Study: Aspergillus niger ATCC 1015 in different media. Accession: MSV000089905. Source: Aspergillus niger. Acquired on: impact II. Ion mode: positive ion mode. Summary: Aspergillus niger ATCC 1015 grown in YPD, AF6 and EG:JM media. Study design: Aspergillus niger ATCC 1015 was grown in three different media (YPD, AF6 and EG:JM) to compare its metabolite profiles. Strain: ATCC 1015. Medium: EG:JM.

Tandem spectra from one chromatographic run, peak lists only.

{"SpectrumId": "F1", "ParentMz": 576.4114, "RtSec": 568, "mz_values": [172.1264, 177.1078, 194.1102, 220.1259, 233.1843, 262.0242, 277.2143, 278.2170, 279.0913, 282.2761, 296.2566, 298.2705, 318.2380, 447.2608], "intensity_values": [27, 39, 33, 28, 31, 26, 65, 29, 42, 46, 37, 28, 100, 52]}

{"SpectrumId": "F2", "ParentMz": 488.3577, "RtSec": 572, "mz_values": [177.1079, 195.1182, 245.2224, 263.2349, 277.2122, 282.2755, 318.2383, 319.2409, 320.2475, 322.2704, 349.1676, 351.1847, 391.3416, 413.3224], "intensity_values": [6, 26, 5, 6, 5, 6, 100, 16, 5, 5, 7, 9, 13, 41]}

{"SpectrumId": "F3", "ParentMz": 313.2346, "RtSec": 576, "mz_values": [169.1168, 247.2020, 255.2281, 261.2174, 275.1981, 277.2137, 278.2175, 279.2290, 280.2328, 292.2244, 293.2089, 294.2407, 295.2240, 296.2561], "intensity_values": [27, 62, 28, 36, 61, 84, 20, 80, 19, 20, 100, 26, 50, 23]}

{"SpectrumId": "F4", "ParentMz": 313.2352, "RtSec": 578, "mz_values": [133.0960, 135.0744, 135.1103, 147.1110, 149.0907, 155.1013, 169.1167, 172.1288, 179.1375, 183.1332, 247.2017, 248.2052, 255.2288, 293.2091], "intensity_values": [19, 18, 17, 17, 24, 23, 33, 18, 17, 19, 100, 19, 50, 18]}

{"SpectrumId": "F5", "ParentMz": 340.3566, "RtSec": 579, "mz_values": [121.0958, 135.1106, 147.1113, 155.1019, 163.0702, 177.1589, 219.2039, 240.2282, 261.2178, 263.2343, 278.2461, 279.2286, 283.2580, 340.3554], "intensity_values": [8, 6, 7, 5, 6, 5, 5, 20, 8, 5, 6, 5, 7, 100]}

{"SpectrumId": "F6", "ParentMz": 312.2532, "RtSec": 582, "mz_values": [155.1012, 169.1170, 247.2019, 261.2176, 275.1978, 277.2132, 279.2288, 292.2247, 293.2083, 293.2445, 294.2121, 294.2406, 295.2239, 296.2556], "intensity_values": [16, 50, 54, 35, 69, 91, 71, 24, 100, 18, 24, 21, 52, 22]}

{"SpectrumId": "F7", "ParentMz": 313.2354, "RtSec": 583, "mz_values": [121.0956, 133.0945, 135.1119, 145.0955, 147.1116, 149.0913, 153.0859, 163.1058, 169.1169, 179.1378, 183.1316, 247.2023, 248.2051, 255.2279], "intensity_values": [19, 20, 23, 24, 17, 19, 30, 17, 100, 23, 23, 78, 18, 45]}

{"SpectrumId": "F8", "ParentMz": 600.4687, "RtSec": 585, "mz_values": [133.0796, 177.1076, 215.1235, 221.1336, 225.0399, 288.2487, 290.2048, 304.2218, 311.2921, 312.2953, 318.2367, 319.2413, 320.2531, 415.2525], "intensity_values": [27, 25, 45, 10, 8, 10, 20, 9, 100, 22, 61, 13, 11, 10]}

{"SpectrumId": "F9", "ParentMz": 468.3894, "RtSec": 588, "mz_values": [133.0798, 155.0998, 170.1121, 172.1276, 177.1067, 195.1175, 239.1449, 263.2340, 277.2149, 280.2607, 283.1717, 311.2924, 368.3505, 369.3543], "intensity_values": [72, 25, 100, 30, 58, 24, 34, 27, 32, 31, 58, 28, 71, 24]}

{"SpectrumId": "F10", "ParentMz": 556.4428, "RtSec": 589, "mz_values": [133.0796, 172.1268, 177.1069, 201.1069, 220.1275, 227.1965, 263.2332, 270.2417, 311.2928, 318.2363, 320.2507, 340.3186, 366.2603, 371.2264], "intensity_values": [100, 34, 74, 35, 23, 26, 49, 37, 58, 50, 21, 29, 25, 36]}

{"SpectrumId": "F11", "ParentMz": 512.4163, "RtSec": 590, "mz_values": [133.0799, 155.1015, 170.1115, 172.1275, 177.1063, 215.9721, 238.1011, 263.2339, 280.2607, 318.2389, 327.1998, 508.5437, 509.5491, 510.5522], "intensity_values": [53, 25, 14, 17, 22, 20, 35, 27, 25, 14, 24, 100, 81, 15]}

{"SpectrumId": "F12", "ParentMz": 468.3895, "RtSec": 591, "mz_values": [133.0797, 151.1061, 152.1013, 155.1009, 170.1124, 172.1280, 177.1068, 245.2232, 263.2331, 279.2297, 280.2616, 283.1722, 296.2546, 368.3492], "intensity_values": [46, 19, 21, 91, 100, 52, 22, 27, 45, 42, 28, 50, 35, 25]}

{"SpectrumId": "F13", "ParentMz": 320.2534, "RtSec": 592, "mz_values": [121.0946, 135.9198, 147.1108, 151.1057, 177.9077, 186.8715, 190.9276, 205.1178, 208.9391, 219.1702, 255.2299, 256.2342, 318.2367, 318.3129], "intensity_values": [31, 35, 40, 54, 51, 30, 39, 30, 36, 100, 48, 72, 59, 31]}

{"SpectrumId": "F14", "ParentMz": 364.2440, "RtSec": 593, "mz_values": [151.0905, 155.1012, 185.0759, 194.1108, 195.1177, 280.2596, 316.2238, 318.2376, 319.2413, 320.2533, 321.2577, 349.2706, 362.2310, 364.2438], "intensity_values": [5, 5, 6, 9, 21, 5, 10, 87, 18, 31, 6, 5, 8, 100]}

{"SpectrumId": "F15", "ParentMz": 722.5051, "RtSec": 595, "mz_values": [133.0795, 175.0916, 177.1071, 194.1095, 209.1127, 247.2014, 273.2187, 291.2286, 292.2314, 318.2378, 351.1832, 366.2596, 537.4890, 538.4944], "intensity_values": [40, 12, 28, 10, 12, 47, 14, 100, 24, 24, 13, 12, 22, 11]}

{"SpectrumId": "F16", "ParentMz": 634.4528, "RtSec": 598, "mz_values": [133.0795, 165.0860, 177.1073, 209.1122, 247.2017, 248.2047, 280.2604, 291.2291, 292.2321, 296.2545, 318.2380, 319.2416, 320.2526, 336.2492], "intensity_values": [22, 12, 17, 10, 48, 8, 7, 79, 23, 6, 100, 20, 16, 13]}

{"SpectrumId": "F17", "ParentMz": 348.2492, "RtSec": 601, "mz_values": [137.1023, 155.1010, 200.8613, 227.1975, 245.0569, 247.0748, 248.0774, 263.0708, 284.2663, 291.0649, 292.0671, 302.2410, 303.2458, 309.0767], "intensity_values": [33, 21, 13, 23, 23, 100, 19, 31, 12, 60, 27, 44, 12, 21]}

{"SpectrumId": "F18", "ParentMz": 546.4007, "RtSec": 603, "mz_values": [121.0590, 133.0798, 165.0854, 177.1069, 209.1124, 247.2016, 248.2048, 273.2176, 291.2290, 292.2320, 302.2429, 318.2370, 335.2559, 403.2309], "intensity_values": [8, 24, 32, 18, 26, 87, 14, 7, 100, 17, 10, 10, 7, 16]}

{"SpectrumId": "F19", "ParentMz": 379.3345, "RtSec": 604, "mz_values": [131.0795, 145.0954, 147.1112, 149.1265, 157.0956, 159.1113, 160.1148, 171.1115, 173.1273, 185.1279, 197.1272, 199.1435, 213.1594, 253.1917], "intensity_values": [16, 48, 17, 24, 31, 100, 15, 19, 28, 17, 16, 38, 22, 41]}

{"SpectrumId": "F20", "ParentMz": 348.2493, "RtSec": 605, "mz_values": [137.1022, 157.9866, 161.1275, 172.8565, 190.8666, 219.1693, 227.1930, 245.2244, 247.0748, 248.0756, 248.1216, 283.2590, 291.0647, 302.2423], "intensity_values": [92, 37, 41, 57, 37, 92, 45, 48, 84, 62, 44, 59, 99, 100]}

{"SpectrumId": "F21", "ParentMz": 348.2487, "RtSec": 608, "mz_values": [137.1003, 140.9837, 155.1008, 157.8697, 172.8556, 219.1699, 220.1266, 222.1040, 227.1956, 247.0751, 265.0851, 284.2641, 291.0652, 302.2420], "intensity_values": [30, 27, 29, 27, 58, 35, 30, 30, 31, 68, 29, 44, 100, 93]}

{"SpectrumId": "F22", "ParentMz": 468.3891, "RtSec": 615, "mz_values": [133.0797, 155.1014, 170.1122, 177.1066, 178.1108, 195.1175, 227.1959, 239.1450, 263.2333, 270.2400, 280.2605, 283.1719, 284.1747, 466.4967], "intensity_values": [98, 13, 45, 85, 13, 12, 21, 31, 12, 25, 11, 100, 13, 13]}

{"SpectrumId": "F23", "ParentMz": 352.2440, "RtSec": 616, "mz_values": [121.0966, 137.1014, 145.0958, 147.1123, 155.1012, 163.1064, 194.1106, 210.1049, 220.1270, 234.1037, 236.1194, 247.2015, 275.1979, 350.2259], "intensity_values": [14, 24, 15, 15, 25, 19, 100, 22, 15, 17, 30, 14, 36, 20]}

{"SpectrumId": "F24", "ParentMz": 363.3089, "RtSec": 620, "mz_values": [154.9963, 161.1267, 175.1422, 194.1104, 195.1160, 232.0743, 280.1514, 293.1122, 318.2376, 320.2521, 321.2569, 327.2666, 360.2221, 360.3598], "intensity_values": [13, 13, 11, 20, 17, 12, 12, 12, 50, 100, 11, 20, 11, 11]}

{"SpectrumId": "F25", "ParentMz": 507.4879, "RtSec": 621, "mz_values": [149.1265, 219.2060, 220.2096, 237.2170, 238.2204, 239.2323, 254.2442, 255.2475, 256.2591, 266.2808, 267.2842, 268.2966, 269.2999, 504.5137], "intensity_values": [5, 30, 5, 28, 5, 5, 100, 16, 10, 18, 4, 63, 12, 7]}

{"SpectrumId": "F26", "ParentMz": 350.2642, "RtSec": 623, "mz_values": [135.0740, 137.0999, 150.0828, 155.1006, 170.0041, 172.1275, 179.1372, 190.8661, 194.1104, 222.1052, 236.1225, 247.0770, 248.1205, 302.2434], "intensity_values": [12, 13, 13, 52, 12, 22, 12, 18, 100, 12, 13, 11, 12, 12]}

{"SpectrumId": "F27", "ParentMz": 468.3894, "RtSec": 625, "mz_values": [133.0799, 154.1171, 169.1889, 170.1122, 171.1439, 177.1070, 195.1166, 227.1968, 239.1450, 245.2227, 263.2332, 270.2768, 283.1733, 466.4971], "intensity_values": [96, 51, 29, 100, 46, 88, 30, 58, 30, 27, 38, 54, 42, 49]}

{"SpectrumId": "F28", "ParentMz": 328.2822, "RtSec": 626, "mz_values": [121.0956, 125.0901, 135.1110, 139.1057, 149.1264, 153.1218, 163.1424, 177.1582, 191.1747, 240.2644, 247.2383, 265.2489, 282.2762, 326.3759], "intensity_values": [53, 27, 87, 31, 69, 26, 38, 31, 24, 100, 75, 70, 83, 41]}

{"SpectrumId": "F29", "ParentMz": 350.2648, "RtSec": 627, "mz_values": [119.0798, 137.1014, 155.1015, 172.1287, 172.8568, 194.1104, 222.1049, 236.1219, 247.0741, 285.2647, 290.1696, 299.7847, 304.2594, 307.3051], "intensity_values": [32, 83, 92, 47, 39, 100, 42, 40, 54, 29, 32, 52, 38, 29]}

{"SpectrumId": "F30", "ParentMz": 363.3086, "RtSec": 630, "mz_values": [119.0799, 133.0808, 194.1108, 194.9931, 212.8770, 241.2112, 244.1534, 245.2222, 278.1332, 315.1895, 318.2378, 319.2408, 320.2532, 321.2559], "intensity_values": [8, 11, 19, 8, 8, 9, 13, 7, 8, 9, 30, 8, 100, 17]}

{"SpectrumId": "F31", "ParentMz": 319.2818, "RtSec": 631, "mz_values": [121.0963, 131.0800, 135.9203, 155.1015, 170.0062, 215.8615, 219.1702, 220.1738, 233.8513, 235.8474, 244.0436, 255.2285, 256.2333, 256.2599], "intensity_values": [11, 13, 15, 14, 15, 18, 47, 14, 12, 15, 16, 100, 18, 15]}

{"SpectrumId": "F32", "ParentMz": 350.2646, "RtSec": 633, "mz_values": [137.1009, 155.1015, 165.1067, 170.0043, 172.8558, 194.1100, 222.1047, 224.1225, 227.1972, 234.1065, 236.1220, 247.0753, 248.1226, 304.2582], "intensity_values": [100, 38, 33, 32, 47, 99, 31, 31, 33, 40, 65, 37, 45, 37]}

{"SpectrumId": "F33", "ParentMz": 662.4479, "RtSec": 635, "mz_values": [133.0799, 177.1070, 205.1022, 220.1267, 247.2018, 291.2287, 292.2324, 302.2426, 318.2382, 336.2487, 350.2639, 366.2593, 495.2656, 551.3293], "intensity_values": [45, 40, 23, 27, 59, 100, 24, 21, 59, 22, 30, 32, 27, 31]}

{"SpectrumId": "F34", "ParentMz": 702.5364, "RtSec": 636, "mz_values": [133.0799, 165.0849, 177.1067, 194.1095, 205.1025, 221.1341, 247.2013, 265.1602, 291.2289, 292.2288, 318.2385, 364.2448, 503.3065, 504.3092], "intensity_values": [83, 11, 100, 9, 14, 27, 22, 13, 56, 10, 20, 10, 31, 10]}

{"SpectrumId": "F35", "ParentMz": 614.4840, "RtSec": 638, "mz_values": [133.0797, 165.0855, 177.1069, 205.1025, 209.1122, 221.1340, 247.2023, 283.1718, 291.2287, 292.2308, 318.2379, 319.2410, 371.2263, 415.2532], "intensity_values": [72, 16, 66, 12, 10, 20, 44, 8, 68, 9, 100, 19, 9, 31]}

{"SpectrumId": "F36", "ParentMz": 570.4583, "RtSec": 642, "mz_values": [133.0800, 165.0855, 177.1070, 209.1120, 221.1344, 247.2024, 266.2810, 283.1723, 284.2924, 291.2292, 327.1994, 371.2263, 403.2311, 504.5129], "intensity_values": [87, 18, 100, 12, 17, 51, 14, 13, 21, 64, 17, 53, 14, 12]}

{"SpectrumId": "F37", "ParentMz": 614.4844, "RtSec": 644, "mz_values": [133.0798, 165.0848, 177.1067, 194.1107, 205.1026, 209.1124, 221.1344, 247.2029, 290.2057, 291.2294, 318.2378, 319.2415, 320.2507, 415.2516], "intensity_values": [17, 5, 19, 3, 4, 4, 4, 9, 7, 14, 100, 17, 5, 10]}

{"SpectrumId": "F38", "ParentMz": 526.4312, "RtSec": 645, "mz_values": [133.0800, 165.0854, 177.1070, 178.1104, 195.1176, 209.1136, 221.1341, 239.1454, 247.2015, 283.1722, 291.2292, 327.1993, 328.2026, 359.2054], "intensity_values": [100, 18, 76, 10, 9, 11, 13, 18, 29, 21, 39, 80, 12, 20]}

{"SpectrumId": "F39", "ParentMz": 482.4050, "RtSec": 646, "mz_values": [133.0799, 165.0858, 177.1068, 195.1179, 207.0276, 223.0592, 239.1448, 247.2016, 281.0484, 283.1721, 284.1759, 291.2287, 315.1779, 480.5138], "intensity_values": [85, 8, 71, 22, 8, 21, 27, 11, 21, 100, 12, 11, 9, 100]}

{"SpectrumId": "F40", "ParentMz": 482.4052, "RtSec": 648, "mz_values": [121.0588, 133.0799, 134.0832, 165.0856, 177.1069, 195.1181, 209.1122, 239.1450, 247.2016, 283.1723, 284.1759, 291.2293, 315.1771, 480.5136], "intensity_values": [6, 62, 6, 18, 45, 12, 11, 15, 19, 51, 7, 12, 14, 100]}

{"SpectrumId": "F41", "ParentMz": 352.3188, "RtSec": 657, "mz_values": [135.1109, 153.1205, 173.1286, 177.1222, 194.1102, 204.0830, 206.1114, 222.1050, 236.1204, 248.1233, 275.1961, 293.2087, 317.2831, 349.1820], "intensity_values": [34, 23, 22, 25, 41, 100, 23, 27, 28, 30, 35, 23, 25, 42]}

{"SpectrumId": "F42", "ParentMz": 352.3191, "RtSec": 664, "mz_values": [135.1110, 151.0908, 151.1050, 163.1075, 194.1107, 236.1217, 248.1235, 250.1353, 256.2616, 275.1988, 293.2100, 307.2976, 349.1806, 350.2283], "intensity_values": [61, 65, 71, 54, 100, 86, 66, 49, 49, 61, 63, 48, 50, 65]}

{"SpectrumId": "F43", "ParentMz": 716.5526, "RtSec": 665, "mz_values": [133.0800, 175.0913, 177.1070, 194.1108, 221.1340, 265.1616, 279.2284, 302.2442, 318.2385, 364.2422, 366.2607, 374.3018, 459.2816, 503.3069], "intensity_values": [96, 14, 100, 25, 51, 16, 26, 14, 35, 14, 15, 15, 19, 47]}

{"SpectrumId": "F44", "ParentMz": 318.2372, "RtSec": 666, "mz_values": [119.0793, 133.9235, 135.9196, 155.1015, 155.9897, 170.0056, 215.8604, 219.1696, 233.8507, 255.2285, 256.2311, 256.2599, 298.2721, 318.2382], "intensity_values": [10, 13, 14, 11, 11, 11, 13, 27, 11, 100, 13, 56, 9, 35]}

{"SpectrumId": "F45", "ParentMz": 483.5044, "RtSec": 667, "mz_values": [133.0796, 170.1120, 177.1078, 226.2488, 227.2522, 244.2599, 256.2599, 277.2137, 283.1729, 283.2605, 284.2635, 480.5139, 481.5169, 483.5045], "intensity_values": [5, 3, 4, 44, 7, 16, 3, 3, 6, 37, 8, 100, 38, 52]}

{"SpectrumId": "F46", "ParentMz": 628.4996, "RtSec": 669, "mz_values": [133.0798, 177.1071, 195.1331, 221.1338, 263.2350, 279.2282, 296.2557, 318.2380, 319.2414, 320.2520, 332.2172, 334.2325, 336.2481, 415.2533], "intensity_values": [30, 24, 8, 9, 6, 9, 5, 100, 17, 6, 10, 14, 14, 17]}

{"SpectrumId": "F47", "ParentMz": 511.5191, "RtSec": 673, "mz_values": [256.2599, 257.2631, 268.2967, 269.3001, 270.3036, 507.5329, 508.5433, 509.5480], "intensity_values": [99, 20, 23, 34, 7, 46, 100, 42]}

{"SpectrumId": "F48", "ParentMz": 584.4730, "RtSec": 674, "mz_values": [133.0800, 177.1069, 178.1103, 221.1340, 239.1446, 256.2599, 282.2771, 283.1729, 290.2057, 318.2375, 327.1991, 371.2259, 372.2299, 582.5851], "intensity_values": [100, 92, 11, 17, 8, 13, 10, 14, 14, 28, 20, 58, 12, 9]}

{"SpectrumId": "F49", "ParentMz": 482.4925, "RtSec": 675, "mz_values": [226.2484, 227.2518, 244.2593, 245.2627, 283.2599, 284.2633, 480.5131, 482.4927], "intensity_values": [100, 16, 34, 6, 59, 11, 4, 26]}

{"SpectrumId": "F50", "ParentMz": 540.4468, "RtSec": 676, "mz_values": [133.0800, 177.1069, 210.1051, 221.1338, 239.1449, 256.2598, 257.2637, 280.2600, 282.2762, 283.1716, 283.2609, 284.2917, 327.1989, 328.2029], "intensity_values": [100, 82, 17, 17, 20, 84, 18, 16, 47, 27, 20, 13, 96, 15]}

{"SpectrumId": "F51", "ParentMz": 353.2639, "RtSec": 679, "mz_values": [163.1421, 194.1099, 206.1091, 220.1261, 222.1048, 234.1053, 236.1220, 248.1210, 250.1387, 276.1533, 290.1707, 310.1664, 328.1768, 350.2296], "intensity_values": [19, 100, 20, 35, 38, 32, 53, 76, 19, 27, 17, 55, 19, 33]}

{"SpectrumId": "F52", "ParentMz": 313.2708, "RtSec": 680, "mz_values": [121.0954, 125.0896, 131.0790, 133.0947, 135.1110, 145.0952, 147.1106, 149.0903, 155.1002, 165.1223, 247.2016, 248.2051, 255.2286, 256.2609], "intensity_values": [19, 18, 19, 23, 22, 18, 21, 17, 21, 27, 100, 20, 64, 38]}

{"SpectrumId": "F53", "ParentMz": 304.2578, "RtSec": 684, "mz_values": [117.0860, 131.0808, 147.1111, 157.0951, 161.0912, 165.0859, 185.9927, 193.1172, 206.1142, 212.2325, 213.2372, 245.1865, 251.1254, 302.2654], "intensity_values": [15, 16, 15, 17, 15, 25, 16, 26, 16, 100, 27, 15, 24, 20]}

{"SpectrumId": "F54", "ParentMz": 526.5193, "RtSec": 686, "mz_values": [270.2760, 271.2794, 283.2600, 284.2632, 288.2869, 506.5299, 526.5193], "intensity_values": [85, 15, 73, 17, 4, 3, 100]}

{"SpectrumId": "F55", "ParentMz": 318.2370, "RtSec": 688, "mz_values": [116.0649, 133.9242, 149.1266, 155.1005, 170.0064, 219.1695, 244.0443, 255.2278, 256.2324, 256.2601, 257.2623, 282.2777, 315.1746, 318.2389], "intensity_values": [11, 11, 19, 14, 12, 24, 16, 100, 14, 83, 20, 11, 18, 47]}

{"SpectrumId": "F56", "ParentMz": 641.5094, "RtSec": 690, "mz_values": [155.1010, 170.1122, 172.1274, 194.1103, 220.1263, 245.2224, 263.2336, 279.2293, 280.2607, 283.2604, 302.2424, 311.2917, 318.2381, 350.2277], "intensity_values": [32, 22, 23, 17, 31, 37, 59, 22, 66, 21, 16, 20, 100, 17]}

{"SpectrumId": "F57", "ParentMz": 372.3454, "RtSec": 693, "mz_values": [268.2603, 283.2604, 284.2662, 308.2921, 311.2924, 324.3237, 325.3268, 354.3349, 368.3865, 368.4230, 369.2958, 369.4264, 370.2991, 370.4297], "intensity_values": [8, 28, 5, 4, 18, 31, 10, 5, 6, 41, 100, 29, 27, 5]}

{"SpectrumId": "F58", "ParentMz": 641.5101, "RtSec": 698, "mz_values": [141.0849, 155.1010, 170.1120, 172.1281, 206.1100, 220.1268, 245.2227, 263.2339, 279.2295, 280.2609, 283.2603, 311.2920, 318.2381, 319.2419], "intensity_values": [22, 43, 38, 19, 18, 24, 60, 86, 23, 91, 30, 28, 100, 19]}

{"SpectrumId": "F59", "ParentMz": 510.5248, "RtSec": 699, "mz_values": [226.2488, 227.2522, 244.2599, 254.2810, 268.2971, 269.3006, 272.2921, 283.2605, 311.2922, 312.2957, 506.5300, 507.5335, 508.5439, 510.5251], "intensity_values": [100, 15, 32, 56, 29, 12, 17, 29, 61, 12, 22, 22, 17, 75]}

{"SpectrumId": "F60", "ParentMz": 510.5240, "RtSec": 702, "mz_values": [226.2485, 227.2519, 244.2595, 254.2805, 268.2966, 269.2999, 272.2918, 283.2601, 311.2917, 312.2951, 506.5294, 507.5329, 508.5428, 510.5243], "intensity_values": [100, 17, 32, 42, 36, 14, 13, 23, 58, 12, 27, 26, 19, 59]}
